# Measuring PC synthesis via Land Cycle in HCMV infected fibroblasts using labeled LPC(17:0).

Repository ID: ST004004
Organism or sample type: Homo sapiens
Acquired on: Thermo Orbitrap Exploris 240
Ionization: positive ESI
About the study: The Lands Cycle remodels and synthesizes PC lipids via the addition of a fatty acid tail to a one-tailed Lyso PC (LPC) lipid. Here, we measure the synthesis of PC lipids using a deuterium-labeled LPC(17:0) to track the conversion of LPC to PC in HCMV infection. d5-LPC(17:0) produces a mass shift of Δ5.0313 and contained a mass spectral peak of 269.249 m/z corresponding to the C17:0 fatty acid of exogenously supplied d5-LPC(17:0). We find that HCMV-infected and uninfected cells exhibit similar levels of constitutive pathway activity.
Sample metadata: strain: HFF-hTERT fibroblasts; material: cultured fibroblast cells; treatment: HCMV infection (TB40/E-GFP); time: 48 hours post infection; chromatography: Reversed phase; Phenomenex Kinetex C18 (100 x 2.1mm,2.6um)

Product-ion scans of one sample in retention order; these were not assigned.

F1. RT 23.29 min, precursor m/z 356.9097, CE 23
81.0405:999 108.0682:865 226.8916:955 346.9256:939

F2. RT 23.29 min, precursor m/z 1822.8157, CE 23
155.2032:838 242.6376:907 252.8129:999 480.0993:874 570.4758:865 712.2978:970 863.7109:799

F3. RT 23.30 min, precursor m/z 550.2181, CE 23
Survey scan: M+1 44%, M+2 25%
58.4652:976 61.2073:958 86.2950:924 102.9448:862 107.2333:898 120.6835:953 127.3722:917 146.6694:999 285.5242:887 387.1263:860

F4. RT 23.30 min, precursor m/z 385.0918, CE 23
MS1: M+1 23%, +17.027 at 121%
95.0735:69 130.1466:64 336.2348:57 385.0916:999

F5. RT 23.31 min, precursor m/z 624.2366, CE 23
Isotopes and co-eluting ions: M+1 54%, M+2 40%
98.9587:925 195.8112:733 221.0847:932 222.1912:717 295.1044:910 329.8618:915 468.8556:999

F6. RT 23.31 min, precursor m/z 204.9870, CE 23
82.0309:133 204.9869:999

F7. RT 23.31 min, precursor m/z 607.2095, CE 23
64.4275:831 64.7713:793 64.9775:934 88.9781:999 101.5124:770 195.5147:867 421.8127:789

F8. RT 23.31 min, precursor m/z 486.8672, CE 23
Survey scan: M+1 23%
62.8879:824 101.9598:820 143.8856:853 145.0455:808 172.8483:970 205.2443:924 241.2036:834 268.9222:820 271.3052:999 358.0282:978

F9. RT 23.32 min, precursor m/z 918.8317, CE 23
208.2314:892 332.3623:978 339.8025:896 421.6865:944 580.3705:922 641.5927:929 669.4286:921 696.6161:878 796.2646:999 799.4905:963

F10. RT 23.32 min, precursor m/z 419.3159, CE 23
50.7969:831 65.6199:915 74.1806:999 76.6611:891 124.5101:933 129.3020:860 204.8807:971 204.8951:825 265.5278:902 397.6750:953

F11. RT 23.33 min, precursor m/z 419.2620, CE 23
97.0393:773 117.8721:825 211.7676:794 276.9475:944 326.8976:999 366.3484:858 413.1795:958 417.7477:971

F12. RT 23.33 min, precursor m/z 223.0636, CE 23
96.8857:163 209.1329:173 223.0633:999

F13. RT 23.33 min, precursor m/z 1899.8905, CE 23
184.8737:810 201.4817:820 206.4603:789 236.6501:788 474.3434:793 616.6595:908 1364.6207:871 1663.2565:999

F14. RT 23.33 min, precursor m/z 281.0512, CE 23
72.7700:383 77.4526:352 100.3514:402 103.1085:375 163.2065:396 164.4812:440 281.0515:999

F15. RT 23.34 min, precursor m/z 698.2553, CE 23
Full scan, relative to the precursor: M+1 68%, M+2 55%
116.0164:426 221.0844:999 239.0954:658 295.1026:778 333.1358:484 369.1218:969

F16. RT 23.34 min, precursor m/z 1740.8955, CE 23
235.7808:844 349.5948:952 500.9189:817 770.2383:890 790.6808:999

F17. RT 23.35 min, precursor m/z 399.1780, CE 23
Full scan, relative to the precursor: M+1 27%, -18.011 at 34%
62.9692:23 167.0665:22 219.0905:32 233.1639:24 238.9684:22 307.8758:23 390.6895:24 399.1776:999

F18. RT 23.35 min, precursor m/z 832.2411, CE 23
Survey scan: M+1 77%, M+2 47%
221.0845:120 239.0954:221 281.0504:121 299.0624:219 355.0699:999 355.0956:87 359.0298:69 415.0378:121 429.0900:84 503.1060:108

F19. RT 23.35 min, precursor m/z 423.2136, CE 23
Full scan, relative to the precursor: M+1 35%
61.0514:82 76.9023:78 189.1436:90 222.1179:85 231.2799:78 280.9921:81 423.2139:999

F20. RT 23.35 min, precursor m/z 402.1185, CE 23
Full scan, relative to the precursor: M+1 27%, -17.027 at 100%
128.0352:871 208.2112:999 251.9976:843

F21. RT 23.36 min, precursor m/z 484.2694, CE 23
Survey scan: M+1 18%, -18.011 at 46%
148.9705:610 180.0997:656 193.1003:522 432.7882:547 484.2764:999

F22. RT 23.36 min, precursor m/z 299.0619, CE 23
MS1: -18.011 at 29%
72.8981:450 217.1924:443 225.1263:539 285.0391:591 299.0624:999

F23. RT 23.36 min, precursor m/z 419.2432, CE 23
89.9055:194 178.1759:214 203.0850:999 350.8944:289 412.9570:199 414.3214:245

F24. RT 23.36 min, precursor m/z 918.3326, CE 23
233.8316:787 235.5865:999 289.0565:781 461.7226:895

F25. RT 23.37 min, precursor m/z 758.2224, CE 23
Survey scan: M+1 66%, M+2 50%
149.0450:136 167.0557:118 239.0946:200 281.0511:330 299.0617:999 355.0704:321 359.0284:345 415.0369:392 429.0880:533 503.1074:544

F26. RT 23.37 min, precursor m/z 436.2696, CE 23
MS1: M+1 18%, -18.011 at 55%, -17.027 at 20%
86.1116:870 101.0384:889 103.0299:938 134.0109:999 216.1205:854 240.1505:869

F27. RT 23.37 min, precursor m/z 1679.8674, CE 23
154.8552:916 162.4421:905 202.7476:830 1041.7131:987 1126.3361:999

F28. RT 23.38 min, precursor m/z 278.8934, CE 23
67.3834:956 89.1639:953 110.0712:999

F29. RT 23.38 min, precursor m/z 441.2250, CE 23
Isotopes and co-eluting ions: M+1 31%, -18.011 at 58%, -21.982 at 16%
68.9209:45 275.7607:51 289.3193:45 441.2247:999

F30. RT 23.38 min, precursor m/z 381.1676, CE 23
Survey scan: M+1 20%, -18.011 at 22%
64.0930:62 72.9248:64 75.9510:69 90.8796:58 168.0511:71 188.2050:66 202.0658:104 241.0986:68 270.0613:65 381.1673:999

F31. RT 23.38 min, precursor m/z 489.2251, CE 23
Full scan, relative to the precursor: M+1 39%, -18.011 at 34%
54.0065:82 109.0605:79 124.9043:88 127.0267:82 182.0923:89 236.9225:79 333.6558:102 400.9851:83 410.3545:84 489.2249:999

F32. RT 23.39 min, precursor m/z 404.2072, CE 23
71.9412:999 118.0060:927 148.1135:889 261.9366:851 356.1724:890 364.7420:867

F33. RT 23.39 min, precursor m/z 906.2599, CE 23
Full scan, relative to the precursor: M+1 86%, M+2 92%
124.0323:653 240.9188:751 263.7313:891 346.6957:769 355.0693:764 429.0879:833 806.5102:781 858.0125:999 874.0295:748

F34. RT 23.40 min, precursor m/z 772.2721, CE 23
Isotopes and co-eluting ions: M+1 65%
89.8643:813 167.0560:748 168.8991:751 243.2765:883 299.0629:724 397.2811:999 559.3209:814 676.9214:783

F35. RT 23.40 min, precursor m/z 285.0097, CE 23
55.0071:907 86.9828:994 88.9319:999 216.9894:822 258.1773:875

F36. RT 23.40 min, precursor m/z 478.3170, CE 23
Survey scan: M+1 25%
65.0634:872 83.8842:908 90.1028:823 126.9469:999 141.9680:817 191.1028:781 318.1187:981 326.8943:941 452.1885:989 471.2924:904

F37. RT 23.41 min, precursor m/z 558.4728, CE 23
213.7740:999 266.8441:995 307.9689:920 323.8680:841 403.2502:926 407.7229:934 423.8683:919 514.9808:891

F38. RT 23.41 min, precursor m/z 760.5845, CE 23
184.0735:365 281.0524:369 299.0618:999 300.0625:446 301.0598:579 355.0707:422 361.0262:372 417.0336:424 431.0863:662 505.1052:859

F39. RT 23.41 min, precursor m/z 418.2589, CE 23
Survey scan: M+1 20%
121.8780:999 158.8498:804 185.9454:882 283.1870:952 407.1387:933

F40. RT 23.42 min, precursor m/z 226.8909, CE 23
59.5346:921 66.9466:838 73.4890:789 95.4072:991 95.4594:999 108.6323:825 166.4308:935

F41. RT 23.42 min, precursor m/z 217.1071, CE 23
49.0513:342 52.8994:313 156.8365:308 168.9583:319 217.1070:999

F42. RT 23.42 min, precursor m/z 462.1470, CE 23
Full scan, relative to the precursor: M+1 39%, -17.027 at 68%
53.3345:999 59.1176:931 75.4798:885 78.7999:886 92.5426:883 93.9811:896 192.0900:959 431.8972:886

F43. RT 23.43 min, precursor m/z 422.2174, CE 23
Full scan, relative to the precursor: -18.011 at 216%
105.1005:736 207.8362:889 239.0731:857 239.0889:999 407.9382:774 408.1812:831 419.3317:877

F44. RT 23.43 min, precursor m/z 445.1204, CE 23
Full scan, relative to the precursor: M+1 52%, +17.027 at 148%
61.0189:535 62.0028:536 119.0991:503 144.1411:600 275.9617:468 359.0284:999

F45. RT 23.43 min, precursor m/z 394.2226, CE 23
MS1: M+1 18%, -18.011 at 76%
50.5322:965 58.4305:822 105.0674:831 107.6047:804 128.6820:813 363.1791:999

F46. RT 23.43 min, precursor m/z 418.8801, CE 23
68.0328:752 141.1491:598 172.8141:664 180.8423:649 183.1475:625 282.9055:746 350.8925:999 356.7825:703 358.2189:713

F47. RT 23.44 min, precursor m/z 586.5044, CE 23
106.9442:978 219.1329:900 438.0522:897 442.1495:999 470.3264:962 482.1020:980

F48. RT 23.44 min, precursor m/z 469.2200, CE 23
52.9172:318 66.8947:399 104.0490:294 195.0745:354 212.7914:350 296.6940:328 336.9919:334 370.2843:369 469.2201:999

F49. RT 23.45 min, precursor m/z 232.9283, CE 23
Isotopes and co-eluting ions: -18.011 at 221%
51.9735:615 99.1364:594 232.9286:999

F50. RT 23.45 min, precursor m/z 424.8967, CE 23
58.9795:489 63.0322:479 111.0068:466 356.8473:999 363.2328:451 373.4608:509 388.9283:429

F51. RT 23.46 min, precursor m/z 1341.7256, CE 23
159.0240:813 182.1112:999 231.7381:953 527.6178:975 723.2600:949

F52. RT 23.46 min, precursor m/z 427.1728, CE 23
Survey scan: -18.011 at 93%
73.9026:295 93.8839:292 130.8977:298 150.9210:299 167.1581:314 173.9805:263 214.2074:292 338.8734:343 424.0587:294 427.1715:999

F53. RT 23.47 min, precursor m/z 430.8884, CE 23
67.0137:435 88.0230:357 91.0575:479 360.0301:472 361.0266:999

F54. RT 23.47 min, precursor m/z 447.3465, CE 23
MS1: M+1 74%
142.8872:924 171.9701:799 192.1099:941 198.7881:987 287.9638:999 430.0556:857

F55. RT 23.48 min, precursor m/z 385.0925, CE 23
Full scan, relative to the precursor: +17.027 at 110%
50.0367:64 202.0887:136 210.7885:77 309.0825:69 318.7336:67 385.0917:999

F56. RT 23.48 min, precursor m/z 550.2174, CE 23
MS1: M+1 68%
58.9014:757 68.9365:809 182.0539:751 269.8966:738 312.2506:865 379.9185:999 396.3217:859 479.0412:706 504.0236:748 511.9213:821

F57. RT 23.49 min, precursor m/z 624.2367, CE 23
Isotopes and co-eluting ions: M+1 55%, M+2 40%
84.0261:810 130.9816:902 372.1047:946 393.1573:834 524.9176:867 547.3432:999

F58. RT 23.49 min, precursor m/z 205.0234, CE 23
88.9782:158 90.9559:165 119.9043:141 205.0234:999

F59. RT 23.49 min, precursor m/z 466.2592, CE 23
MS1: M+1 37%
73.0335:740 88.9782:852 92.1163:907 129.9109:940 199.9606:837 280.9661:970 310.7196:999

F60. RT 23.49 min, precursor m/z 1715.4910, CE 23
157.1636:785 160.5462:833 188.9207:813 198.0816:820 234.4635:875 331.1488:899 359.9384:807 476.1932:992 621.8438:831 1593.1655:999

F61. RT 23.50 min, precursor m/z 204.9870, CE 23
105.0223:111 138.8834:111 204.9868:999

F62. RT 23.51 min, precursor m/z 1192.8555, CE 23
155.9931:854 174.8428:872 184.2040:834 275.7755:847 319.8304:842 606.9590:789 983.0513:833 1132.1238:999

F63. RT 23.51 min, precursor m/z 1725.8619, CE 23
176.2717:615 205.0434:792 237.2649:999 310.4409:799 505.5249:791 537.6937:744 575.8053:669

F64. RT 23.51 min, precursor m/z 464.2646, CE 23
53.0689:848 72.0029:873 88.8864:906 108.8577:890 181.8069:999 183.1043:749 320.8667:891 403.8127:988

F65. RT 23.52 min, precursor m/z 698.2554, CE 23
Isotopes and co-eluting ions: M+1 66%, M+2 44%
175.1728:609 262.8720:638 283.8358:571 295.1033:999 299.0611:743 379.9294:538 388.1709:615 448.1130:543 539.9288:589 692.2922:686

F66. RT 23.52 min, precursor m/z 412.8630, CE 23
59.9150:804 70.9458:746 77.0378:999 102.0619:930 105.8773:866 266.7978:886 313.3315:819

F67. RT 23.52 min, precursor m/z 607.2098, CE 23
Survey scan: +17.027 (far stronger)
111.9190:819 131.9500:931 132.1610:823 137.8246:999 147.1223:890 372.2009:865 524.5190:811 574.1747:956

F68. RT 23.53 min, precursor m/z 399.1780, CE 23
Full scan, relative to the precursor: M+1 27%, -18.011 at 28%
69.0868:24 106.8861:26 198.1680:23 255.1722:26 399.1779:999

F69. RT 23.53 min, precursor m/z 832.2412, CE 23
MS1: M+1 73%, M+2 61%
107.9673:109 221.0842:132 239.0945:141 281.0518:150 299.0620:294 355.0700:999 415.0359:203 429.0865:143 798.8776:109 825.3383:108

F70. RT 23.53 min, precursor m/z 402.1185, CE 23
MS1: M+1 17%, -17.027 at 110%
54.9547:832 58.0342:930 139.8380:878 225.0112:999

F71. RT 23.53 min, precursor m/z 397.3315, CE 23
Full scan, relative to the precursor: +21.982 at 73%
51.0618:192 207.0788:226 294.1605:220 397.3316:999

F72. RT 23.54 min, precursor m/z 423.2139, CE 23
82.0916:101 99.9457:103 195.1838:110 238.2290:116 336.4009:118 423.2141:999

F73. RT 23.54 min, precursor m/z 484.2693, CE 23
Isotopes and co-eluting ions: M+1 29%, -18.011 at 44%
54.6711:582 61.6155:595 64.6150:515 118.4858:579 149.4124:556 152.9480:699 220.1695:599 352.6036:653 484.2762:999

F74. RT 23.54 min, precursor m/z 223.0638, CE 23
52.0448:132 216.7685:143 223.0634:999

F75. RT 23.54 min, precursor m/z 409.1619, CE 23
158.7982:352 197.0083:306 402.9462:295 409.1619:999

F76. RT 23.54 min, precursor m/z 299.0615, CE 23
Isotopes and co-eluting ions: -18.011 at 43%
63.0906:999 72.0988:961 99.1312:864 116.0730:949 116.8422:927 206.2542:950 277.2045:914

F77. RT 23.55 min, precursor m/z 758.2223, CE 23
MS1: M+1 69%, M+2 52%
221.0852:117 225.0433:102 239.0955:182 281.0513:254 299.0618:999 355.0691:302 359.0286:360 415.0371:325 429.0886:500 503.1081:480

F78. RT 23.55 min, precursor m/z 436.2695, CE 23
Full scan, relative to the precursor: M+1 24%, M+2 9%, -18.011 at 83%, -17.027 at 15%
77.9566:611 192.8983:518 202.0658:999 241.0675:644 284.9759:512 430.7046:555

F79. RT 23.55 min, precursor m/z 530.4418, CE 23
82.0395:850 160.9277:779 171.0897:999 207.1905:893 354.7328:792

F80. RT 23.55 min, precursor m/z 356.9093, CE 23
53.9826:527 63.8935:733 69.8943:574 73.0469:692 87.0516:594 88.0470:670 93.1268:549 135.0310:587 155.8029:556 287.0061:999

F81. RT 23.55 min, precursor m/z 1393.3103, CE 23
163.9050:994 202.0663:882 286.0745:895 286.7841:864 290.0552:980 747.7018:951 906.6028:923 960.4931:968 1232.1423:911 1340.6768:999

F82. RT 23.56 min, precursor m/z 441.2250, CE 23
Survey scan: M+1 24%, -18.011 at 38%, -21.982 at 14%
86.0346:42 176.1765:48 353.8740:38 371.4062:45 425.7722:40 438.9558:39 441.2245:999

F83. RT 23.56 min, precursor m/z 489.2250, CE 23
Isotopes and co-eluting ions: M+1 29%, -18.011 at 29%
65.0258:75 82.1149:70 108.9280:70 139.0901:68 157.0006:64 292.7702:85 428.8698:68 489.2244:999

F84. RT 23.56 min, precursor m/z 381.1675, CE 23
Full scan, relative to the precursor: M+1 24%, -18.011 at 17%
92.8701:81 115.9429:79 222.1770:77 381.1671:999

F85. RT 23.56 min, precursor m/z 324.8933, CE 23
54.5700:851 82.5697:754 100.2950:857 113.1784:837 113.3029:698 158.5724:832 181.0850:792 256.9057:999 302.0957:793

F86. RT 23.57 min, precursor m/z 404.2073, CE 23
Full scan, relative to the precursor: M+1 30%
116.8492:999 152.0170:839 228.9404:855 233.9394:855 264.1833:839 293.9596:939 321.3870:911

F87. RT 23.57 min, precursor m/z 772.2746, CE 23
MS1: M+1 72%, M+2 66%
80.9481:999 91.0949:836 121.8916:862 184.0735:977 323.1425:706 457.5080:701 575.1272:771 720.8507:709

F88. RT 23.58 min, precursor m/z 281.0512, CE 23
53.0222:729 167.0080:629 177.2140:670 205.1842:655 208.1731:660 281.0518:999

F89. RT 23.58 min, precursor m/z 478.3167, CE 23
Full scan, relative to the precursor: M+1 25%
86.0566:999 123.8477:850 126.0852:827 152.0369:987 307.6920:984 371.4140:877

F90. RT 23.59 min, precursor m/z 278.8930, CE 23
104.9094:804 211.0194:999 261.0395:870

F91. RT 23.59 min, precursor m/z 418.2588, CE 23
51.9794:999 65.8826:940 194.1312:916 255.3200:895 273.8823:859 401.6861:905

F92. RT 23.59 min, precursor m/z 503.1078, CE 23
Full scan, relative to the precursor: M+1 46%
71.0361:222 167.0555:265 281.0507:344 299.0624:999 359.0282:257 415.0370:644

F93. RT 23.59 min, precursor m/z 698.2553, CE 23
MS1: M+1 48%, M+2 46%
88.9781:674 103.0608:730 119.8820:661 133.8740:689 310.3656:672 400.3434:999 654.0480:943 671.7772:774

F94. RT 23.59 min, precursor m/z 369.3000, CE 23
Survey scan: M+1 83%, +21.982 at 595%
92.9963:205 120.9169:178 203.0700:182 219.8064:176 233.1080:167 281.7232:171 299.1192:165 369.2990:999

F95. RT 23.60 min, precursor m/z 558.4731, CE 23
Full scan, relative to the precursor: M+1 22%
101.9193:945 182.1165:956 243.8380:999 316.7692:968

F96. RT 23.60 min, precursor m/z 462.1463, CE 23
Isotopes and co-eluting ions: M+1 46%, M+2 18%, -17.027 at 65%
55.8905:872 57.0388:774 57.9235:999 172.1690:850 268.7175:960 398.8436:816

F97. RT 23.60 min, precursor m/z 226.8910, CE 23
54.7355:745 58.7617:727 79.1340:753 81.6231:999 87.3324:837 98.9360:807 123.5919:780 129.4237:849

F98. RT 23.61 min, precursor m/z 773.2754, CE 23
103.9045:914 138.1676:919 178.0873:866 184.0741:999 225.9365:974 228.9373:984 265.0234:947 286.2741:832 374.1803:906 447.2645:897

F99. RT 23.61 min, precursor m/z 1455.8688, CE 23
181.1775:927 352.0198:869 383.3832:932 383.8629:782 563.4266:872 923.9973:999 1001.0923:965

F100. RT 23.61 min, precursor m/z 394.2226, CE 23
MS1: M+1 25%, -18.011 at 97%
51.0816:872 104.0425:869 106.0697:734 119.1075:999 210.0838:807 226.9081:821 274.1054:795 280.8928:811 317.8858:939 318.7912:892

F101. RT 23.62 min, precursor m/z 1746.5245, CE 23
150.5877:755 183.5990:920 204.6571:816 283.7299:999 344.5254:909 553.6220:783 834.7294:841 1184.6031:981

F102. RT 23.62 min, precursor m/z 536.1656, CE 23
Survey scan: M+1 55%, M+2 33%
56.9733:357 77.9262:334 93.9276:303 234.2420:318 238.9413:288 281.0505:461 299.0615:999 415.0373:575 493.8857:321 503.1080:334

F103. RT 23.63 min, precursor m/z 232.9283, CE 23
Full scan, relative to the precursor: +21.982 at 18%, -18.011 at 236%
101.8869:912 132.0900:999

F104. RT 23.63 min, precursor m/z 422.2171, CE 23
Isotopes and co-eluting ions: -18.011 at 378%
84.9759:888 171.1764:846 203.0694:999 211.0243:919

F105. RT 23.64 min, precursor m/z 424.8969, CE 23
52.0176:956 100.8950:991 227.7662:999

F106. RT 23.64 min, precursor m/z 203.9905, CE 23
77.9216:167 129.1691:153 203.9906:999

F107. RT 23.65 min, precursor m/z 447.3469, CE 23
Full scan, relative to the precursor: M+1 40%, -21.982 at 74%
51.9866:802 87.9313:788 269.1071:799 344.3027:920 409.3885:999

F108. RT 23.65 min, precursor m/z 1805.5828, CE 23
152.5901:586 202.0887:999 216.8165:649 227.2935:738 257.0432:563 328.2146:591 585.1171:634 1155.4832:657

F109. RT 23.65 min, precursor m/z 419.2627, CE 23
86.0952:774 289.7893:756 302.2460:791 350.8911:999 373.0098:703

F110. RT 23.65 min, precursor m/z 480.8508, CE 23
83.8930:987 91.9929:999 138.0804:915 151.9811:977 151.9957:933 161.9855:973 173.0019:953 297.9548:912 382.4043:902 417.2670:954

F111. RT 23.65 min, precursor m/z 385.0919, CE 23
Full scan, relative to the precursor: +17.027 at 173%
165.0826:69 250.0188:76 254.9492:80 300.0743:77 381.3372:70 385.0921:999

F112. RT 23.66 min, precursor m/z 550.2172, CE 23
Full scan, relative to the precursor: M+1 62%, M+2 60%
80.0303:831 110.0433:999 110.9814:988 351.8186:874 397.2992:919

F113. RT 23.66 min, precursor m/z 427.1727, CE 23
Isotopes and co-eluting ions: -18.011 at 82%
65.9007:188 79.9337:190 104.1362:214 162.1454:196 427.1709:999

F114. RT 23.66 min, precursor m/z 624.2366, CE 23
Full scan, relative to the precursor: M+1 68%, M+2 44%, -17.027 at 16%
79.0901:873 155.9643:915 158.9301:881 188.1658:999 235.0059:932 291.9817:973 324.9454:891 421.2056:927 510.6787:999

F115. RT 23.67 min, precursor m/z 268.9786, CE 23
60.0802:975 91.0231:943 101.9686:902 147.1907:889 170.8696:999

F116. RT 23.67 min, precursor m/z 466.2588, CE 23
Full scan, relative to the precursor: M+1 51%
56.9126:988 86.9471:944 327.3925:971 333.0815:999

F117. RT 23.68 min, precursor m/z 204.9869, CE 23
62.9113:113 88.9780:173 204.9874:999

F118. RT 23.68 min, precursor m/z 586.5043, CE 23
127.0020:841 178.0127:797 266.7173:774 287.9575:809 384.7852:755 519.3201:862 571.9493:999
